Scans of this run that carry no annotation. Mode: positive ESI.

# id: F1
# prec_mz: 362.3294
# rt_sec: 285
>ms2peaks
300.2877;10000
301.2874;7163
360.3402;4976
256.2589;4744
121.0954;3022
93.0378;2883
262.9854;2325
135.0804;2233
248.8991;2233
250.0807;2233
314.7364;2233
132.0956;2186
146.1095;2186
281.9780;2186
263.1338;2140
62.8847;2094
108.1038;2094
239.2454;2047
$$$$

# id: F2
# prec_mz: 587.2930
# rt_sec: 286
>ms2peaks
437.1902;10000
173.0747;4390
438.1947;1971
300.1073;1925
382.1866;1503
348.9190;1478
482.2766;1385
300.9420;1361
179.1046;1338
448.9932;1315
439.1910;1244
174.1311;1197
511.0896;1151
345.3272;1104
558.3583;1104
201.1180;1080
320.1563;1057
69.9307;1033
$$$$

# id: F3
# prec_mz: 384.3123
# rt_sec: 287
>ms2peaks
175.0091;10000
384.3067;7329
161.0544;5605
369.0654;4827
319.2314;4741
129.0966;4397
341.1613;4138
118.0820;3965
200.0247;3965
205.0989;3965
168.1347;3879
307.0192;3879
339.2209;3879
201.0757;3706
221.1464;3621
205.9375;3535
296.1876;3535
240.1201;3447
$$$$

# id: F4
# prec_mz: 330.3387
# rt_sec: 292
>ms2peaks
312.3234;10000
330.3340;7876
173.9659;5117
313.2101;4253
140.9091;3938
284.2813;3542
233.8965;3386
312.3551;2520
310.3015;2284
161.0848;1575
$$$$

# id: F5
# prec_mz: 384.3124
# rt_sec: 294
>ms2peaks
172.9386;10000
318.9684;9837
256.3236;9015
366.1055;9015
213.9600;8851
341.2319;8524
177.0258;8356
380.8887;7539
354.9130;7375
346.8744;6885
344.7286;5736
265.1386;4262
341.7172;4096
149.0923;3279
214.0881;1475
$$$$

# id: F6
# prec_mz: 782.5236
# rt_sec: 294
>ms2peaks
437.1919;10000
368.3076;7134
369.3152;5620
184.0650;5562
488.7427;3821
708.0020;3428
296.1877;3315
340.2844;3147
486.2784;3147
399.8578;3091
187.1027;2979
580.8449;2979
120.0773;2922
368.3480;2922
423.6662;2922
292.9574;2866
674.6978;2642
764.3474;2642
$$$$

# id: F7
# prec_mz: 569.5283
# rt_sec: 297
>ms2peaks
296.2540;10000
437.1844;3162
386.1836;2242
437.2417;1875
455.1945;1875
297.2533;1765
141.9335;1729
391.8735;1729
399.1974;1729
405.0661;1691
298.2558;1654
297.1436;1617
357.1088;1617
395.8574;1581
418.2289;1581
453.6508;1581
477.9824;1581
521.1232;1508
$$$$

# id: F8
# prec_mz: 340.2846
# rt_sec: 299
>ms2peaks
240.2258;10000
340.2829;8218
183.1714;2656
275.0323;2241
123.1115;2200
154.1808;2117
175.1066;2117
296.2382;2034
265.1386;1951
125.0462;1909
203.1405;1909
113.0495;1868
186.9830;1868
323.2180;1826
112.0006;1743
133.0991;1702
176.9623;1660
239.0886;1660
$$$$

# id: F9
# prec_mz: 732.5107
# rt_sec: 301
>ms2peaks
318.2954;10000
437.1907;2161
437.2263;1609
438.1943;1609
319.2999;1586
501.2203;1494
272.0445;1356
435.2308;1356
56.0591;1333
273.0956;1333
571.2948;1333
242.9122;1265
621.3093;1265
594.9110;1218
263.2404;1196
646.8377;1172
320.0603;1149
245.9606;1127
$$$$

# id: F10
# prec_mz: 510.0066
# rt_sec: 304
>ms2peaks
451.4890;10000
119.0797;7593
498.5080;4683
508.3295;4241
424.9938;4177
480.4850;3987
117.0529;3545
351.0478;3545
395.4775;3481
443.0016;3418
484.8883;3418
507.3510;3418
395.9722;3291
233.1484;3228
457.4640;3228
107.9652;3037
421.2370;3037
453.1762;3037
$$$$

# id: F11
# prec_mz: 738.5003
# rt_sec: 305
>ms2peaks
437.1917;10000
438.1918;2698
439.1995;1635
439.1365;712
414.7370;682
385.7379;622
454.1713;592
131.0775;532
276.9788;511
595.8619;501
434.3302;491
200.1147;471
453.1507;451
330.4073;441
435.7577;441
437.2541;441
627.4432;441
437.1209;431
$$$$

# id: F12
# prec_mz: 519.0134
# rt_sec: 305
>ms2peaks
437.1930;10000
516.3791;8110
517.3874;4377
442.4781;3567
433.4889;3513
395.4734;3459
485.7691;3406
480.5215;3242
516.1523;3242
498.4798;3135
134.0624;3027
187.1352;2974
387.8469;2920
413.8988;2864
102.0450;2810
318.9291;2810
477.7822;2810
451.4794;2756
$$$$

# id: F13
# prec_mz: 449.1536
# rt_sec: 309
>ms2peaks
337.0230;10000
393.0827;4946
163.0102;2389
159.0759;2262
338.0240;2072
254.9812;1818
394.0853;1543
222.1060;1289
152.0119;1226
336.9856;1226
151.0176;1184
164.0094;1184
238.9593;1163
346.8558;1141
161.0897;1099
356.0307;1099
311.1289;1078
325.1523;1057
$$$$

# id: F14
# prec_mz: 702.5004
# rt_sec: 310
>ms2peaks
288.2863;10000
289.2894;2607
184.0677;1543
227.2292;1418
437.1879;1383
128.1579;1223
244.2660;1205
197.9479;1046
601.1090;1028
240.1263;958
419.7399;958
355.0554;940
370.9291;922
487.1956;905
289.3148;869
290.2961;851
472.1848;851
178.9901;833
$$$$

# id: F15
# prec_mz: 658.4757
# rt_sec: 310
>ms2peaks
244.2605;10000
437.1879;4331
119.0808;3850
347.1745;3477
386.1289;3423
355.2016;3154
428.0962;3101
136.0788;2996
187.0945;2781
496.8025;2781
199.7716;2727
327.2220;2727
622.1821;2673
267.0793;2620
241.0938;2566
134.9971;2406
438.1953;2406
156.9775;2354
$$$$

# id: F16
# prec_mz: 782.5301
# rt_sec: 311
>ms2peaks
368.3116;10000
437.1922;3047
151.1765;2317
410.8969;2095
438.1954;2063
370.3120;1968
319.0783;1873
426.9483;1809
242.1064;1746
453.2015;1746
185.0697;1619
365.2378;1587
622.7327;1492
136.0741;1428
639.3499;1396
757.7496;1396
299.2598;1333
523.2917;1333
$$$$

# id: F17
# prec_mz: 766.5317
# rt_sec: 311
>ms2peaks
437.1874;10000
438.1969;4507
354.2937;2253
372.7397;1426
634.6951;1356
119.0829;1127
659.2320;1080
437.3914;1058
739.4546;1058
354.3395;1035
119.9943;1011
351.2192;1011
710.9213;1011
355.3026;966
493.1373;966
508.2327;942
625.8545;942
633.2424;942
$$$$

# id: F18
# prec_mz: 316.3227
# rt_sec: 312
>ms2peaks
316.3181;10000
256.2557;8975
106.0798;8545
292.9436;5298
137.0204;4871
239.0299;4614
118.0776;4529
249.9736;4529
226.0371;4187
165.0301;3931
200.1119;3931
314.2987;3931
270.2784;3845
298.3028;3760
268.1630;3247
197.0447;3076
239.1283;1538
272.9047;1282
$$$$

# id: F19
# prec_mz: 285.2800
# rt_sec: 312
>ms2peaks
270.2709;10000
102.0893;5635
226.2504;5547
106.0799;5361
224.9734;5181
48.9451;5000
194.8696;5000
173.0144;4636
203.9039;4546
107.0792;4363
133.0576;4092
219.0359;4092
239.2483;3909
135.0780;3635
244.2614;3000
195.1418;2817
207.1125;2637
269.7684;1455
$$$$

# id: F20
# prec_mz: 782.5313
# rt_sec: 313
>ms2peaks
368.3081;10000
369.3117;4814
437.1965;3765
528.7537;2407
649.3290;2377
453.1550;1821
704.8763;1759
746.0859;1698
438.1865;1512
744.3046;1512
687.0474;1420
285.2210;1327
511.3008;1296
369.1979;1266
372.3404;1266
590.3143;1235
522.2910;1173
440.2045;1111
$$$$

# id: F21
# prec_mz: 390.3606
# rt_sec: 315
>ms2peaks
328.3174;10000
284.2881;5254
390.3571;4609
146.1119;2272
316.8400;2102
165.0864;2068
132.0952;1932
347.1226;1932
102.0813;1864
266.2833;1831
160.0359;1797
329.3185;1729
149.0170;1694
135.0780;1661
173.0799;1627
274.2705;1627
154.9203;1593
137.0857;1559
$$$$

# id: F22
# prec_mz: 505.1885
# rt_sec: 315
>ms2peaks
437.1931;10000
438.1909;5000
439.1962;3889
110.0676;3828
244.0049;3765
417.1800;3579
320.0388;3396
364.0147;3147
444.0199;3147
244.9879;3025
455.1777;3025
236.9644;2964
303.1133;2964
415.0007;2964
207.0983;2900
427.8164;2900
173.1244;2593
379.9108;2593
$$$$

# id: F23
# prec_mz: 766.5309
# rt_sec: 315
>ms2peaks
437.1906;10000
438.1975;5190
354.2915;3662
127.0790;1666
217.0881;1613
169.1811;1558
190.2289;1503
461.0413;1503
673.8350;1421
355.2990;1339
221.1049;1311
437.4541;1311
569.6552;1284
346.9744;1257
356.7819;1229
429.8022;1147
454.1553;1120
440.6682;1093
$$$$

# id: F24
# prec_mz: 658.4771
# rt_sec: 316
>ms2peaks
244.2600;10000
437.1894;3801
245.2616;1918
241.0981;1830
396.6575;1385
247.0537;1155
116.9259;1101
454.8338;1048
588.1317;941
412.2007;923
521.1625;906
78.8823;888
162.9231;888
191.0310;888
90.1208;870
439.1942;853
242.1050;835
301.0006;817
$$$$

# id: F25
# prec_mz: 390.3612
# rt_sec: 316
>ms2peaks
328.3162;10000
329.3179;5845
262.9305;4026
260.0093;3896
297.9639;3701
330.3207;3701
194.1288;3572
185.0508;3442
78.8894;3311
198.9597;3311
175.0065;3181
281.0766;3052
236.9766;2856
132.0955;2598
264.9085;2532
284.2943;2532
297.0613;2402
388.2507;2338
$$$$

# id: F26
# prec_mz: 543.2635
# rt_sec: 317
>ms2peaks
437.1913;10000
438.1966;3230
471.1606;1000
132.0602;969
364.0260;908
437.2389;877
453.1636;785
541.3539;785
130.1521;769
499.1732;739
129.0943;692
184.0670;692
439.1953;646
471.7006;615
414.2633;585
431.1477;585
263.0950;569
458.0642;569
$$$$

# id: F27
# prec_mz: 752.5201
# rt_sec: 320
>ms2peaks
437.1888;10000
438.1988;2316
434.1893;1385
644.1885;1321
711.9590;1212
439.1949;1190
442.8340;1190
600.0410;1147
485.8569;1125
353.7144;1082
368.1409;1039
603.1414;1039
387.1146;995
536.5687;974
577.5168;974
489.1383;909
432.7478;887
521.1504;887
$$$$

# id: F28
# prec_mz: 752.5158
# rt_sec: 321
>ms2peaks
437.1913;10000
438.1931;3484
199.1787;2216
147.1141;1268
614.2279;1268
158.0837;1248
456.4987;1204
629.0643;1183
455.1734;1161
330.9538;1118
187.1489;1053
609.4299;1011
411.8858;968
702.2750;946
101.0526;903
579.1582;903
438.0188;839
449.7354;839
$$$$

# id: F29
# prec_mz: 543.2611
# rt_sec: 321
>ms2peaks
437.1894;10000
438.1897;6655
310.0560;2013
386.1055;1858
438.2617;1826
130.1590;1733
282.0147;1733
386.4770;1733
439.1896;1703
437.4803;1548
247.2039;1517
319.0927;1486
494.0304;1425
476.4006;1393
159.1136;1300
254.0638;1270
492.2941;1238
514.3060;1238
$$$$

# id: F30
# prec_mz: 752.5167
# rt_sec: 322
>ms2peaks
437.1914;10000
438.1976;2427
321.1609;1259
553.1334;1259
292.1781;1204
523.3011;1113
235.0998;1077
570.5768;1077
453.1654;1003
716.2416;931
185.0671;894
208.0127;894
289.0307;876
434.1854;858
265.1126;839
204.0773;803
467.0413;803
661.7429;803
$$$$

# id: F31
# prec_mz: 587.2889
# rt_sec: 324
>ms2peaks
437.1940;10000
173.0725;6235
438.1965;3613
439.2066;3318
319.0819;3069
445.7822;3069
469.7322;2920
277.0730;2773
308.1635;2722
369.2067;2625
396.3840;2625
137.0856;2426
324.2845;2426
311.1393;2327
174.0704;2228
494.8221;2228
221.1108;2178
272.0968;2178
$$$$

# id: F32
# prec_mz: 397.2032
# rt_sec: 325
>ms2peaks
119.0851;10000
174.9617;9463
203.0950;9106
260.8922;8750
124.9905;8394
267.0467;7856
341.1252;7681
324.0911;7319
338.3292;7319
380.3517;7319
227.1062;7144
264.8890;7144
228.9629;6431
322.0742;2500
$$$$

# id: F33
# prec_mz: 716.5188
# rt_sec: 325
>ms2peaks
302.3020;10000
303.3036;2408
437.1918;2010
438.1972;1478
169.0439;1130
408.0748;1063
254.0891;1013
343.1602;880
367.0576;880
499.1642;880
199.1702;864
242.0570;864
493.9904;864
140.1778;847
685.0621;831
187.0726;814
182.0480;797
379.9223;797
$$$$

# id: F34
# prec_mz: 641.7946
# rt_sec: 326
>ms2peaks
434.6857;10000
367.1429;9409
434.1832;8047
437.1914;7271
233.0744;5908
435.1846;5908
367.6514;4500
300.1058;3818
346.0890;3501
386.7857;2910
552.4360;2727
443.1914;2637
639.5209;2500
229.1555;2363
435.6912;2363
358.1358;2318
497.1437;2318
499.1819;2273
$$$$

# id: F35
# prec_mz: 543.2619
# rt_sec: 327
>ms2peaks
437.1905;10000
438.1928;3547
127.0673;2330
439.1907;1938
292.8993;1320
271.9851;1196
428.0630;1176
525.2414;1155
128.0700;1134
127.0229;1113
173.1295;1072
96.0908;1052
115.0851;1052
343.0533;1052
453.1529;1052
119.0742;1010
240.0244;1010
302.3031;1010
$$$$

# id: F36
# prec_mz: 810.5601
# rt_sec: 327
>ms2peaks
396.3429;10000
437.1909;8623
438.1854;5747
397.3390;4211
399.2648;2429
527.6516;2389
403.2221;2349
750.0472;2227
336.1240;2106
521.1140;2106
662.2799;2106
453.6591;2024
322.0277;1984
311.1147;1943
627.7073;1863
337.1936;1821
402.3836;1821
448.2596;1821
$$$$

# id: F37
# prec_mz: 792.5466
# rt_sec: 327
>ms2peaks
437.1929;10000
438.1886;1936
376.3667;1687
375.2444;1588
515.2581;1588
435.4255;1564
532.0893;1564
586.2367;1464
613.5867;1464
728.9802;1415
312.1297;1365
380.9078;1365
473.1793;1340
716.3210;1315
177.0627;1266
540.2108;1266
253.1164;1241
342.3056;1216
$$$$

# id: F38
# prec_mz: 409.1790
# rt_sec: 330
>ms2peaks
409.1750;10000
215.9783;2703
169.0981;2343
354.8600;2343
134.0048;2162
272.9275;2162
223.8020;2117
352.8129;1982
148.0832;1892
189.0806;1847
325.1447;1802
203.1062;1666
309.9050;1666
384.8706;1577
242.0413;1396
341.3123;1171
189.0314;586
280.1931;360
$$$$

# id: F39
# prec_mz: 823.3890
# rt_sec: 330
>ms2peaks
437.1913;10000
247.2880;1586
409.1884;1488
368.3124;1390
440.1708;1342
453.1631;1268
439.1974;1244
735.1216;1244
647.0846;1219
644.4657;1195
119.0810;1024
378.1247;1000
501.1660;1000
314.1327;975
406.7653;927
644.8244;878
409.2850;829
438.1944;829
$$$$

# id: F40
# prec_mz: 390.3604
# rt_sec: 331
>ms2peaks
390.3567;10000
328.3195;8877
284.2934;8457
240.2708;3923
285.2932;3313
329.3206;2155
266.2842;2058
200.0922;1962
107.9611;1865
150.0412;1865
133.0898;1801
228.2350;1801
346.7816;1801
146.1154;1769
175.0117;1704
183.0588;1608
135.0746;1543
326.3300;1543
$$$$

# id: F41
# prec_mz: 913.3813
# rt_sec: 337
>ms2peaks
499.1657;10000
437.1924;7974
500.1675;7603
501.1823;3962
586.2274;3318
287.7771;3179
419.2917;2627
495.1454;2489
438.2090;2443
455.2371;2212
471.1693;2166
502.2852;2166
496.3391;2120
493.2966;2074
504.1373;2074
626.5718;2074
516.1304;2028
359.9984;1981
$$$$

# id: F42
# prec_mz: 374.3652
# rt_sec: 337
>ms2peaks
312.3230;10000
313.3232;2091
102.0833;1635
356.3475;1616
271.1755;1236
255.2259;1198
150.1168;1122
159.0057;1046
167.9697;1046
313.1220;1046
314.2672;1046
107.9570;1027
270.2786;1027
194.9808;989
160.0662;970
372.6747;970
281.1267;931
182.8947;912
$$$$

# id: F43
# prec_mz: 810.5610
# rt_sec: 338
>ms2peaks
396.3412;10000
397.3449;5000
399.2115;3479
437.1871;3188
438.1967;2573
630.7522;2319
605.3555;2211
395.3472;2137
528.2555;2065
165.1299;1992
309.8564;1992
516.1532;1992
805.8969;1992
476.1228;1957
344.1968;1920
394.1060;1920
184.0644;1848
400.2079;1812
$$$$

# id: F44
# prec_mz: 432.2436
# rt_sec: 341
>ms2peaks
119.0780;10000
135.0741;7651
107.0806;5229
269.1024;5000
361.9491;5000
356.1248;4243
211.9277;3940
355.8808;3865
143.0760;3711
198.0096;3711
315.6761;3711
312.2882;3635
377.0815;3484
210.9788;3333
134.0603;3257
162.1319;3257
263.0339;3257
430.2397;3257
$$$$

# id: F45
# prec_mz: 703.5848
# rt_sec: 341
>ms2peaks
184.0669;10000
437.1888;3328
492.8683;1255
438.1964;1216
535.9795;1198
185.0701;1179
168.9303;1083
214.9857;1083
206.9724;1046
73.9896;931
503.0778;912
617.1556;856
185.0797;779
338.2982;779
675.9492;779
338.8583;760
476.2315;760
685.5574;760
$$$$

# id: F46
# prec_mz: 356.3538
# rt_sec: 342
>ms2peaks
356.3507;10000
106.0783;6948
338.3362;3135
281.9745;2585
102.0824;2542
111.1095;2542
353.9464;2457
271.8704;2416
294.9220;2288
319.1140;2288
134.9393;2246
172.9438;2246
337.3216;2203
106.1024;2119
261.0562;2119
341.2354;2076
354.3358;2076
165.0684;1991
$$$$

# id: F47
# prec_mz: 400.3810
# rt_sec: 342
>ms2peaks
338.3367;10000
400.3755;5947
340.3535;3333
336.3223;3257
133.0553;2462
338.3918;2424
102.0844;2349
172.0501;2349
221.8717;2273
288.0471;2273
274.1057;2197
277.1403;2197
82.0159;2159
312.3250;2122
302.8119;2008
321.0396;1970
357.1088;1970
383.3737;1970
$$$$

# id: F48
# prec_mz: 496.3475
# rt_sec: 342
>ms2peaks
184.0677;10000
313.2690;2913
104.0993;2722
437.2001;2659
289.0847;1930
496.3457;1898
391.8144;1804
291.1009;1772
185.0731;1741
218.9211;1741
440.1294;1741
124.9931;1614
313.1120;1614
478.3242;1614
181.0223;1582
322.8602;1550
383.0699;1550
314.9022;1519
$$$$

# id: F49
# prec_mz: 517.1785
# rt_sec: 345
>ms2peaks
459.2660;10000
184.0605;9773
160.1014;6818
277.0783;6705
127.0073;6591
371.2549;6477
259.0607;6364
133.9727;6250
104.1005;6023
350.8318;5795
442.9809;5682
144.9622;5568
277.0353;5455
234.9230;5341
382.0778;5114
175.9448;5000
462.1698;5000
313.2769;4886
$$$$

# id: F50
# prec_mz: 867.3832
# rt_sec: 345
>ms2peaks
453.1636;10000
451.2065;4468
354.7968;2041
129.0966;1982
455.1640;1982
438.2008;1923
214.1230;1893
246.0697;1627
453.2231;1598
421.2332;1538
341.3091;1509
824.2828;1450
365.8771;1390
654.3989;1361
682.3833;1332
480.3082;1301
600.1924;1301
809.9288;1301
$$$$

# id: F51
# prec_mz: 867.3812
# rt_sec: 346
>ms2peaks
453.1673;10000
454.1680;6519
455.1662;3081
451.2004;2062
437.1915;1752
418.7092;1464
451.2285;1353
864.5521;1263
412.4875;1241
327.1895;1219
407.1791;1219
400.0724;1198
606.5795;1198
458.2857;1175
801.1255;1131
148.8834;1108
453.2226;1086
80.0441;1064
$$$$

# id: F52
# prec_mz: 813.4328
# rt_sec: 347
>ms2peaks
396.3437;10000
437.1893;7788
397.3458;6699
438.1977;3909
400.2169;2605
399.2106;1909
528.1776;1909
489.3057;1637
578.1148;1606
764.1050;1576
397.8550;1425
739.1033;1425
201.1010;1394
135.0780;1364
158.9981;1333
681.2246;1333
555.8552;1302
300.1382;1273
$$$$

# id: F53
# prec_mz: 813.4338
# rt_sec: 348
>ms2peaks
437.1923;10000
399.2134;6768
438.1801;6309
397.3430;5308
396.3405;4692
184.0676;4307
437.2471;3308
545.3185;2578
548.7526;2461
400.2234;2307
245.1279;2230
290.9310;2115
678.5318;2115
397.4501;2076
440.2127;2039
626.3721;2039
382.0851;2000
119.0807;1962
$$$$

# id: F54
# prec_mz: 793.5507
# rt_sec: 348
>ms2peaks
437.1920;10000
378.3342;3726
382.3252;2856
439.1948;1158
107.9631;1100
383.3286;1042
205.0304;965
259.9450;946
376.3203;946
686.1140;946
528.8495;927
267.9512;888
377.1892;888
589.0241;888
490.0273;850
184.0621;830
377.2569;811
566.9371;811
$$$$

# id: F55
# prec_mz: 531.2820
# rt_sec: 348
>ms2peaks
119.0800;10000
133.0576;5454
150.9784;3577
236.8508;3577
431.6805;3516
88.1204;3394
173.0771;3394
138.0213;3213
120.0837;3030
144.0222;2969
283.9891;2969
258.8875;2910
478.2127;2910
296.0983;2788
325.0946;2727
397.9817;2485
476.2265;2485
263.0787;2424
$$$$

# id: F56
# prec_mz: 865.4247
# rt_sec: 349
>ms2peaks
451.2096;10000
453.1586;4683
452.2096;2998
437.1945;2710
454.1654;1786
438.2065;1334
471.1689;1191
707.9906;1191
281.2665;1150
767.8652;1129
451.1115;1047
599.2661;1047
104.9965;1027
549.1395;986
677.0452;986
730.1138;965
845.6556;903
455.1518;883
$$$$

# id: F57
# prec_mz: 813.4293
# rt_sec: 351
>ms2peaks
437.1887;10000
396.3432;9629
399.2163;9258
400.2239;3098
161.9265;2769
221.2231;2520
438.1906;2520
397.3459;2479
714.6657;2479
219.1005;2356
491.1774;2314
398.3477;2148
584.7393;2148
335.2491;2107
395.2636;2107
618.9353;2107
611.1052;2067
352.1407;1984
$$$$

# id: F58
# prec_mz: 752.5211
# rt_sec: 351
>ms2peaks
437.1879;10000
356.3488;2196
411.1145;1899
580.2642;1840
660.9952;1781
383.3267;1750
457.2765;1721
182.1580;1692
337.1263;1692
526.6511;1661
595.1043;1661
338.2951;1572
426.4960;1572
451.4623;1514
453.9132;1514
665.1295;1514
467.3633;1483
505.8671;1483
$$$$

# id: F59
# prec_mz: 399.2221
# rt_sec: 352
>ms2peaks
338.3347;10000
336.3171;6538
397.3392;6079
339.3438;5884
340.3536;5884
159.0005;5815
382.3615;5034
300.3484;4443
396.3348;4314
102.0853;3269
113.9567;3269
184.1614;3269
364.0297;3269
195.1140;3203
134.0878;3137
146.1046;3137
283.2655;3071
294.2936;3071
$$$$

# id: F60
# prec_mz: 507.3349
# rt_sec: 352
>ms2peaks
507.3284;10000
437.1886;4976
418.0051;3850
359.2776;3193
408.9674;2910
373.0970;2583
401.9568;2583
438.1990;2583
288.9189;2441
241.0952;2347
156.9899;2253
289.8632;2113
319.9070;2113
432.8802;1971
311.1323;1925
314.8492;1877
403.7457;1877
443.7556;1877
$$$$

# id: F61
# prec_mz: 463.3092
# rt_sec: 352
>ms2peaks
351.0291;10000
356.3519;9014
399.2092;8445
270.2784;7884
117.0636;7747
295.1782;7603
341.1251;7466
107.9549;7041
242.9151;7041
364.2176;6897
310.3186;6617
407.1268;6617
461.3957;6617
292.1371;6336
185.1617;6195
230.1324;6195
288.0302;6055
312.3407;6055
$$$$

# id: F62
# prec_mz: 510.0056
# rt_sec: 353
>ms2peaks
507.3295;10000
508.3430;5312
442.4756;3503
507.5061;3164
499.3735;3108
480.4835;2881
503.3605;2881
337.2743;2825
115.0767;2712
382.1478;2598
433.1538;2598
433.8497;2598
451.4888;2598
107.0782;2542
240.9935;2542
471.1695;2485
394.0705;2373
454.9995;2260
$$$$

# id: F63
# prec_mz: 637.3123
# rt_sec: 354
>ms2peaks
581.2420;10000
525.1688;5713
247.1976;4812
581.3434;4736
178.8995;4587
228.0697;4060
331.2325;4060
526.1676;3984
248.1933;3835
305.2135;3760
437.8827;3760
491.2616;3684
282.2753;3608
624.8099;3608
419.1734;3533
225.1048;3459
470.1291;3459
634.8457;3459
$$$$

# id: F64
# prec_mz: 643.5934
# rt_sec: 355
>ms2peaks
391.3013;10000
152.9971;9150
250.8521;6597
524.1797;6064
544.1673;6064
259.0574;5850
137.0021;5747
333.1471;5747
121.0069;5640
339.1768;5640
547.1090;5640
203.1262;5532
270.9690;5425
351.9767;5317
258.1264;5215
301.9367;5215
538.2476;5215
442.9723;5000
$$$$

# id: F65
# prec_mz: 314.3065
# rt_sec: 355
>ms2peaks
296.2894;10000
297.2921;2446
201.9483;1987
107.0801;1835
265.9846;1804
284.1569;1804
314.3058;1743
254.2794;1713
100.0709;1682
154.0177;1652
135.0734;1621
106.0798;1591
117.0744;1530
149.0509;1499
142.0710;1437
255.2798;1437
187.1134;1376
172.1049;1315
$$$$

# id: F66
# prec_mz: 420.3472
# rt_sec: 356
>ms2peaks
356.3494;10000
418.3865;9531
357.3496;7544
330.1181;4329
135.1196;3567
335.1476;3508
134.9347;3391
359.2814;3391
192.0994;3215
156.0739;3157
248.8488;3157
256.2661;3101
268.9390;2983
359.1419;2866
341.2317;2690
367.1262;2632
133.0898;2573
149.0242;2573
$$$$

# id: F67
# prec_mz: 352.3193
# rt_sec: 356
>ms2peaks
267.0142;10000
336.3188;8779
154.1584;7075
337.3398;7075
302.9850;6831
335.1509;6709
104.1014;6587
184.0673;6587
292.8810;6221
130.9318;6099
106.0819;5977
264.2627;5977
313.1851;5977
243.0578;5732
317.1480;5732
332.8711;5488
102.0812;5366
200.1203;5366
$$$$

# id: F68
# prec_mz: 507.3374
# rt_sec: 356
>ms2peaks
437.2005;10000
504.3069;6802
155.0788;6401
179.0060;6201
236.1350;6201
395.4814;6201
471.1649;6099
481.8570;6099
184.0804;5698
199.0831;5200
147.1092;5098
245.1186;5000
334.8851;5000
298.8745;4900
394.0899;4500
240.9532;4399
296.2834;4399
475.2720;4399
$$$$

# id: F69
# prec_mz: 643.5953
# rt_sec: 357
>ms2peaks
391.2976;10000
641.4167;4031
311.1252;3433
393.3004;3235
426.9893;3083
275.0320;2935
471.1863;2935
226.9413;2786
392.3016;2786
331.2251;2737
171.0184;2588
512.0522;2588
255.1526;2537
303.1096;2388
323.1569;2388
204.0999;2339
228.9930;2339
424.8584;2339
$$$$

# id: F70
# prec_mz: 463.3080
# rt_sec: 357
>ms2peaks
287.0139;10000
292.2935;7519
311.0620;5930
132.1000;5310
149.0582;5310
291.9398;5310
229.9333;5045
408.9191;4868
412.3500;4603
290.9040;4425
410.1954;4425
176.9875;4338
215.2159;4338
353.1607;4338
299.0637;4247
199.0831;4160
215.2743;4160
300.2829;4160
$$$$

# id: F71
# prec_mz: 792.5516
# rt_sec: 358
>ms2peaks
437.1865;10000
376.3094;5796
435.1776;5220
378.3329;5186
606.5599;3254
436.1648;2949
605.5403;2881
377.3210;2781
380.3389;2407
440.1942;1967
378.4074;1797
235.8721;1763
396.3346;1763
279.0853;1661
522.2545;1661
438.1902;1627
623.2988;1627
95.0754;1593
$$$$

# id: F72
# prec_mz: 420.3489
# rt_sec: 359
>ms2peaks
312.3272;10000
356.3484;5000
418.3930;3577
268.3096;2603
297.0612;2479
225.9294;2357
356.2671;2357
233.1301;2317
357.3531;2277
146.1142;2114
354.3320;2032
119.0785;1992
383.0931;1992
164.9150;1951
149.0145;1910
369.1760;1870
203.0780;1830
401.3706;1788
$$$$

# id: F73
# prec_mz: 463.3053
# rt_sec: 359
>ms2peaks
463.3057;10000
142.0188;2576
199.0943;2445
289.1218;2445
133.9657;2402
159.1888;2358
337.1574;2358
284.2542;2314
323.1212;2271
419.2375;2271
298.9226;2227
391.2828;2227
461.3657;2227
420.2412;2140
173.0170;2096
399.4676;2052
292.2153;1921
345.1089;1921
$$$$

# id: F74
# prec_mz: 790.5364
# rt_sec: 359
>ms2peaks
437.1863;10000
607.5450;4937
184.0719;4810
743.3007;4114
524.2691;4050
525.2825;3735
439.2199;3545
577.3447;3354
381.1641;3291
438.1906;3291
630.7267;3228
218.0594;3164
420.0658;3164
667.0039;3164
760.0405;3164
234.1215;3101
414.8100;3037
501.1263;3037
$$$$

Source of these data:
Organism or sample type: Homo sapiens
Mass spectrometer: maXis
Material: sputum
Clinical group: cystic fibrosis
Extract: ethyl acetate then methanol
Project: Old Sputum Longitudinal
